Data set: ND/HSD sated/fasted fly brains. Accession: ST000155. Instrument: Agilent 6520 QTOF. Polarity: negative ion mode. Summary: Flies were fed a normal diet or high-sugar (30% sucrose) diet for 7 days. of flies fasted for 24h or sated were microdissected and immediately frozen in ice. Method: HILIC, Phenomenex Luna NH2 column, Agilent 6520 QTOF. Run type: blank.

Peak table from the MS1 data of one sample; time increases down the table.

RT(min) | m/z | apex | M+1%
32.90 | 374.856 | 5.6e2 | -
32.92 | 247.049 | 1.0e3 | -
32.92 | 374.854 | 8.1e2 | -
32.94 | 356.997 | 9.7e2 | -
32.94 | 1031.980 | 8.0e2 | -
32.94 | 314.905 | 7.3e2 | -
32.97 | 233.925 | 1.1e3 | -
32.99 | 209.068 | 7.9e2 | -
33.00 | 413.823 | 5.9e2 | -
33.00 | 441.869 | 5.8e2 | -
33.00 | 706.992 | 5.6e2 | -
33.00 | 260.922 | 5.4e2 | -
33.00 | 261.059 | 5.1e2 | -
33.02 | 257.923 | 9.6e2 | -
33.02 | 519.850 | 9.3e2 | -
33.02 | 276.930 | 6.1e2 | -
33.04 | 807.986 | 6.2e2 | -
33.05 | 311.909 | 7.8e2 | -
33.05 | 227.201 | 5.9e2 | -
33.05 | 499.845 | 5.7e2 | -
33.07 | 234.920 | 1.1e3 | -
33.09 | 969.004 | 5.9e2 | -
33.10 | 330.917 | 6.4e2 | -
33.10 | 339.897 | 5.1e2 | -
33.14 | 416.872 | 7.7e2 | -
33.14 | 533.816 | 5.9e2 | -
33.17 | 177.041 | 1.0e3 | -
33.17 | 212.910 | 7.0e2 | -
33.17 | 141.014 | 5.8e2 | -
33.17 | 137.936 | 5.6e2 | -
33.17 | 209.934 | 5.4e2 | -
33.19 | 415.874 | 8.7e2 | -
33.19 | 364.890 | 6.5e2 | -
33.22 | 297.026 | 7.4e2 | -
33.22 | 442.874 | 5.3e2 | -
33.24 | 116.963 | 1.2e3 | -
33.24 | 150.936 | 7.8e2 | -
33.25 | 259.921 | 9.2e2 | -
33.25 | 275.107 | 5.7e2 | -
33.27 | 994.031 | 5.3e2 | -
